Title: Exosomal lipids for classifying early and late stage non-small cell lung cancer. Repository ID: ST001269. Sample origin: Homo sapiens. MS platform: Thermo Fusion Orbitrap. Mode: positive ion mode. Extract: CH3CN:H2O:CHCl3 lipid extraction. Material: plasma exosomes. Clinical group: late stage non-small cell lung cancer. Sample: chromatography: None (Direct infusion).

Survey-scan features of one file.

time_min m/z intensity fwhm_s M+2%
4.46 498.524 1.9e5 108 -
4.46 766.581 1.8e5 167 -
4.46 699.684 1.7e5 280 -
4.46 598.577 1.7e5 98 -
4.46 610.650 1.7e5 161 -
4.46 783.727 1.6e5 38 -
4.46 745.647 1.6e5 264 -
4.46 781.784 1.6e5 129 -
4.46 754.692 1.5e5 172 -
4.46 220.182 1.4e5 60 -
4.46 205.159 1.4e5 38 -
4.46 551.632 1.4e5 258 -
4.46 207.174 1.3e5 45 -
4.46 1213.623 1.3e5 27 -
4.55 459.416 2.1e5 54 -
4.55 428.249 2.1e5 32 -
4.55 707.795 2.1e5 285 -
4.55 834.754 1.9e5 204 -
4.55 698.666 1.7e5 32 -
4.55 744.492 1.6e5 124 -
4.55 282.191 1.6e5 86 -
4.55 546.700 1.5e5 66 -
4.55 708.464 1.5e5 27 -
4.55 312.326 1.5e5 43 -
4.55 766.692 1.4e5 129 -
4.55 354.337 1.4e5 43 -
4.55 618.494 1.3e5 43 -
4.55 905.757 1.3e5 151 -
4.55 793.609 1.2e5 151 -
4.64 173.449 2.1e5 70 -
4.64 328.321 1.4e5 75 -
4.64 839.789 1.2e5 274 -
4.73 679.113 1.8e5 27 -
4.82 677.685 1.3e5 48 -
4.91 786.601 2.5e6 118 -
4.91 880.831 1.7e5 199 -
4.91 801.552 1.1e5 43 -
4.91 832.583 1.1e5 65 -
4.91 200.201 1.1e5 38 -
5.00 900.801 6.9e5 118 -
5.00 810.531 1.7e5 81 -
5.00 513.593 1.2e5 102 -
5.00 259.190 1.2e5 75 -
5.17 685.415 3.0e5 183 -
5.17 593.454 1.1e5 32 -
5.26 591.061 1.5e5 54 -
5.26 693.789 1.4e5 48 -
5.26 647.574 1.1e5 43 -
5.26 675.560 1.0e5 43 -
5.26 757.704 1.0e5 65 -
5.26 532.025 9.9e4 38 -
5.35 688.572 1.3e5 292 -
5.35 739.650 1.2e5 108 -
5.44 546.365 1.5e5 32 -
5.44 551.381 1.5e5 124 -
5.44 568.625 1.4e5 102 -
5.44 698.666 1.2e5 140 -
5.44 864.802 1.2e5 81 -
5.44 678.453 1.2e5 32 -
5.44 766.505 1.1e5 113 -
5.53 447.117 1.2e5 124 -
5.53 485.290 1.0e5 32 -
5.62 535.606 1.7e5 102 -
5.62 686.418 1.5e5 172 -
5.62 722.471 1.5e5 172 -
5.62 618.494 1.2e5 38 -
5.62 684.203 1.2e5 124 -
5.62 740.728 1.1e5 188 -
5.62 744.692 1.0e5 48 -
5.62 429.089 9.9e4 43 -
5.62 356.372 9.7e4 65 -
5.80 427.378 1.1e5 27 -
5.98 546.365 1.5e5 38 -
5.98 854.558 1.4e5 48 -
5.98 656.440 1.2e5 32 -
5.98 712.681 1.2e5 48 -
5.98 854.584 1.2e5 91 -
6.07 876.571 1.3e5 70 -
6.07 652.412 1.3e5 140 -
6.07 789.020 1.2e5 81 -
6.07 907.772 1.1e5 43 -
6.16 874.786 1.6e6 65 -
6.16 502.335 1.5e5 32 -
6.16 670.641 1.4e5 140 -
6.25 677.685 1.4e5 167 -
6.25 759.663 1.1e5 65 -
6.34 546.700 1.9e5 290 -
6.34 485.290 1.1e5 86 -
6.34 540.535 9.9e4 91 -
6.43 786.601 2.4e6 70 -
6.43 874.786 1.6e6 97 -
6.43 693.789 1.5e5 48 -
6.43 679.113 1.3e5 43 -
6.43 330.300 1.2e5 65 -
6.43 610.577 1.2e5 48 -
6.52 824.770 7.8e5 59 -
6.52 590.392 2.7e5 253 -
6.52 788.518 1.3e5 65 -
6.52 700.466 1.2e5 108 -
6.61 259.190 1.1e5 48 -
6.61 373.098 1.0e5 59 -
6.70 611.184 1.3e5 108 -
6.70 1001.791 1.2e5 65 -
6.70 498.525 1.1e5 59 -
6.70 474.291 1.1e5 38 -
6.79 546.612 1.7e5 48 -
6.79 805.555 1.6e5 226 -
6.79 546.364 1.2e5 59 -
6.88 391.230 1.4e5 247 -
6.88 767.534 1.0e5 81 -
6.97 386.326 9.5e4 27 -
7.06 856.745 1.5e5 65 -
7.06 598.577 1.0e5 75 -
7.06 832.582 1.0e5 54 -
7.15 557.619 1.3e5 118 -
7.15 893.700 1.2e5 167 -
7.15 766.692 1.1e5 81 -
7.24 546.365 1.3e5 81 -
7.24 282.204 1.1e5 38 -
7.24 885.758 1.1e5 81 -
7.24 614.587 1.0e5 38 -
7.33 675.560 1.1e5 43 -
7.42 810.532 1.1e5 97 -
7.42 430.265 9.6e4 59 -
7.51 824.770 7.4e5 38 -
7.51 722.805 1.7e5 231 -
7.51 317.215 1.3e5 199 -
7.51 881.836 1.1e5 43 -
7.51 203.107 1.0e5 54 -
7.60 591.061 1.4e5 151 -
7.60 670.641 1.2e5 81 -
7.60 200.165 1.2e5 43 -
7.69 428.249 1.3e5 247 -
7.69 399.326 9.1e4 38 -
7.77 532.025 1.3e5 118 -
7.77 711.548 1.2e5 204 -
7.77 757.704 1.2e5 86 -
7.86 524.348 1.3e5 210 -
7.86 599.390 1.1e5 48 -
8.04 173.449 2.2e5 215 -
8.04 735.573 1.4e5 231 -
8.04 871.758 9.8e4 43 -
8.13 546.365 1.4e5 75 -
8.22 512.504 1.0e5 59 -
8.22 565.362 9.7e4 97 -
8.22 259.190 9.6e4 38 -
8.31 786.601 2.5e6 75 -
8.31 824.770 7.5e5 32 -
8.31 972.771 1.6e5 334 -
8.31 722.473 1.3e5 113 -
8.31 373.098 1.2e5 113 -
8.31 781.784 1.1e5 38 -
8.40 546.612 1.4e5 70 -
8.40 679.113 1.3e5 124 -
8.40 237.185 1.2e5 54 -
8.40 474.291 1.1e5 124 -
8.40 767.535 1.1e5 48 -
8.49 524.599 1.3e5 65 -
8.49 647.574 1.2e5 48 -
8.49 766.505 1.2e5 59 -
8.49 303.193 1.1e5 48 -
8.49 430.244 1.0e5 32 -
8.58 880.830 1.9e5 48 -
8.58 547.401 9.5e4 48 -
8.58 658.613 9.1e4 48 -
8.67 606.546 1.1e5 102 -
8.76 902.817 6.8e5 113 -
8.76 944.740 1.5e5 65 -
8.76 388.128 1.3e5 264 -
8.76 648.380 1.1e5 70 -
8.85 634.876 1.7e5 221 -
8.85 330.300 1.0e5 43 -
9.03 447.117 1.2e5 81 -
9.03 754.692 1.1e5 108 -
9.03 317.215 1.0e5 32 -
9.12 252.159 1.1e5 75 -
9.12 356.372 1.1e5 81 -
9.21 524.348 1.4e5 43 -
9.21 722.805 1.4e5 59 -
9.21 430.244 1.2e5 59 -
9.21 557.368 1.2e5 70 -
9.30 786.601 2.4e6 86 -
9.30 874.786 1.7e6 91 -
9.30 386.327 9.7e4 43 -
9.39 907.772 1.3e5 108 -
9.39 546.612 1.2e5 32 -
9.39 740.728 1.2e5 70 -
9.57 885.758 1.4e5 91 -
9.57 579.632 1.3e5 59 -
9.75 569.454 1.1e5 38 -
9.93 394.308 1.2e5 43 -
10.02 766.580 1.4e5 65 -
